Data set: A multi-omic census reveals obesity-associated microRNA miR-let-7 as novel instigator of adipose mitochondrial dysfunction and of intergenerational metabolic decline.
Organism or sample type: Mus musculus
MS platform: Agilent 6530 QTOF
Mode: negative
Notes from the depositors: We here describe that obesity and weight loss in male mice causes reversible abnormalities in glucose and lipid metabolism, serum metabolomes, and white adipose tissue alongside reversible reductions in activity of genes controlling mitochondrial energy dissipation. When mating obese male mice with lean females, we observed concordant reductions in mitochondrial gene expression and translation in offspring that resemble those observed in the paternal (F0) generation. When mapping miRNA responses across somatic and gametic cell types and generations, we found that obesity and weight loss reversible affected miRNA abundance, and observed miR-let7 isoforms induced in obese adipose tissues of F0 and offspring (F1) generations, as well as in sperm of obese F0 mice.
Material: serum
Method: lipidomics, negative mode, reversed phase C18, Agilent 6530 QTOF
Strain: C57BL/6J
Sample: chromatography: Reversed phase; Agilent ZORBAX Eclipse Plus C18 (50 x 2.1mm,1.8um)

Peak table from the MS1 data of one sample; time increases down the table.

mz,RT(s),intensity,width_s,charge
585.348,70,1.3e3,7,-
1213.684,71,2.8e3,6,1
481.315,71,2.4e3,8,-
631.384,71,1.9e3,8,-
1052.681,71,1.6e3,5,-
249.980,71,1.2e3,12,-
592.306,71,1.2e3,5,-
568.338,71,1.2e3,3,-
1207.664,71,2.0e3,6,1
619.439,71,1.7e3,4,-
435.259,71,1.6e3,6,-
718.496,71,1.4e3,4,-
233.026,71,1.4e3,2,-
469.186,71,1.3e3,5,-
541.335,71,1.3e3,7,-
585.355,71,1.3e3,7,-
734.322,71,1.3e3,8,-
381.161,71,1.2e3,10,-
1627.005,71,1.1e3,4,1
800.361,72,2.1e3,9,-
515.271,72,1.5e3,7,1
467.287,72,1.4e3,7,-
447.204,72,1.3e3,3,-
183.008,72,1.2e3,7,-
1295.686,72,1.2e3,6,-
609.340,72,1.1e3,10,-
1647.984,72,1.1e3,17,-
532.311,72,1.8e3,10,1
240.978,72,1.7e3,21,-
584.349,73,2.7e3,7,-
319.228,73,2.2e3,6,-
502.297,73,2.1e3,11,1
441.268,73,1.8e3,7,1
431.230,73,1.6e3,3,-
761.448,73,1.3e3,10,1
687.396,73,1.2e3,7,-
1571.018,73,1.1e3,4,1
794.340,73,2.6e3,9,-
531.337,73,2.4e3,5,-
221.021,73,2.2e3,23,-
128.037,73,1.3e3,25,-
375.182,74,1.6e3,9,-
457.290,74,2.6e3,6,-
195.086,74,1.9e3,47,-
441.263,74,1.7e3,8,-
473.257,74,1.4e3,8,-
947.608,74,1.2e3,5,-
876.341,75,1.7e3,10,-
202.035,75,1.2e3,2,-
399.179,75,1.2e3,4,-
513.318,75,2.6e3,3,-
225.013,75,1.7e3,8,-
717.422,75,1.7e3,10,-
353.212,75,1.4e3,2,-
431.236,76,2.2e3,6,1
197.052,76,2.1e3,20,-
306.178,76,1.8e3,6,-
669.349,76,1.6e3,6,-
314.984,76,1.2e3,52,-
423.158,76,1.2e3,4,-
387.196,77,2.4e3,4,-
247.172,77,1.7e3,6,-
377.234,77,1.4e3,7,-
381.255,77,1.3e3,3,-
212.100,77,1.1e3,3,-
223.292,77,1.6e3,4,-
413.275,77,1.4e3,6,-
514.322,78,1.5e3,7,-
584.338,78,1.3e3,6,-
158.941,78,1.1e3,5,-
239.127,78,1.1e3,8,-
292.030,78,2.5e3,7,-
512.327,78,1.3e3,11,-
225.179,78,1.2e3,3,-
526.298,79,1.8e3,11,1
558.336,79,1.5e3,7,-
363.179,79,2.7e3,7,-
239.065,79,1.8e3,5,-
241.219,79,1.5e3,59,-
240.982,79,1.3e3,2,-
282.177,79,1.2e3,3,-
267.097,79,1.2e3,6,-
249.979,79,1.1e3,6,-
1101.709,80,2.8e3,5,1
826.373,80,1.8e3,9,-
233.030,80,1.4e3,9,-
172.036,80,1.1e3,5,-
581.624,80,1.3e3,7,-
217.125,81,2.3e3,4,-
820.357,81,1.7e3,9,1
303.006,81,1.4e3,7,-
902.356,81,1.4e3,9,1
300.263,81,1.4e3,7,-
638.335,81,1.2e3,8,-
155.004,81,2.1e3,5,-
566.345,81,1.2e3,12,-
673.396,82,1.9e3,11,1
300.012,82,1.8e3,53,-
209.007,82,1.4e3,38,-
417.245,82,1.2e3,7,-
373.166,82,2.4e3,6,-
565.197,82,1.9e3,4,-
477.182,82,1.9e3,5,-
470.301,82,1.3e3,10,-
559.182,82,1.1e3,6,-
583.365,83,2.5e3,9,-
395.181,83,1.7e3,3,-
321.204,83,1.6e3,2,-
497.360,83,1.3e3,2,-
641.185,83,1.2e3,4,-
389.291,83,2.7e3,52,-
305.218,83,2.3e3,23,-
543.335,83,1.6e3,7,-
395.177,83,1.2e3,7,-
321.005,83,1.2e3,13,-
349.205,84,1.5e3,5,-
240.977,84,1.1e3,15,-
430.159,84,1.1e3,4,-
468.300,84,1.1e3,9,-
272.234,85,1.5e3,7,-
610.299,85,1.1e3,6,-
303.002,85,1.5e3,4,-
171.138,85,1.4e3,32,-
560.299,86,1.7e3,5,-
354.222,86,1.4e3,4,-
629.195,86,1.1e3,7,-
388.031,86,1.1e3,33,-
374.995,86,2.9e3,96,-
269.091,86,1.2e3,19,-
540.367,87,2.7e3,8,1
197.055,88,1.8e3,3,-
146.978,88,1.3e3,7,-
113.074,88,2.9e3,4,-
536.265,89,2.2e3,8,-
454.267,89,2.4e3,8,-
335.036,89,1.3e3,6,-
629.368,90,2.3e3,23,-
155.008,90,1.8e3,4,-
441.258,91,1.1e3,15,-
171.099,91,1.1e3,5,-
203.029,91,1.1e3,11,-
425.272,92,2.1e3,14,-
606.377,93,2.6e3,15,1
511.362,93,1.2e3,6,-
158.942,93,1.4e3,11,-
283.039,93,1.3e3,10,-
337.225,93,1.3e3,20,-
456.998,94,1.9e3,82,-
381.243,94,1.2e3,16,-
353.205,94,2.3e3,19,-
436.284,95,1.6e3,7,-
130.949,95,1.1e3,5,-
217.125,96,2.3e3,9,-
159.979,96,2.2e3,25,-
401.141,96,1.5e3,7,-
251.202,96,1.4e3,8,-
566.381,96,1.4e3,8,-
703.004,96,1.4e3,61,-
629.375,96,1.2e3,5,-
422.149,97,1.6e3,6,-
331.191,97,2.7e3,7,1
585.347,97,2.3e3,16,-
731.436,97,1.1e3,6,-
197.050,98,1.4e3,8,-
382.296,98,1.1e3,6,-
292.031,98,1.1e3,3,-
389.194,99,2.2e3,12,-
213.188,99,2.1e3,13,-
471.198,99,1.2e3,7,-
352.217,99,1.1e3,11,-
594.376,99,1.1e3,4,-
321.008,99,1.1e3,24,-
310.175,99,1.1e3,5,-
423.154,100,1.6e3,21,-
482.157,100,1.1e3,21,-
454.120,100,1.2e3,9,-
413.300,100,1.1e3,5,-
113.074,101,2.8e3,10,-
155.008,101,2.1e3,10,-
349.244,101,1.1e3,9,-
146.977,101,1.3e3,8,-
171.098,102,1.1e3,5,-
381.235,104,1.3e3,7,-
146.972,104,1.2e3,3,-
197.054,104,1.7e3,16,-
134.868,104,1.6e3,32,-
541.320,105,2.1e3,19,1
621.002,105,1.6e3,65,-
423.274,105,1.6e3,6,1
448.178,105,1.2e3,20,-
687.412,105,1.1e3,11,1
291.014,106,1.4e3,3,-
403.123,106,1.1e3,15,-
158.941,106,1.6e3,14,-
151.002,107,1.8e3,32,-
291.204,107,1.4e3,3,-
305.221,108,1.4e3,15,-
401.136,108,1.7e3,13,-
138.023,109,1.5e3,62,-
352.215,109,1.1e3,23,-
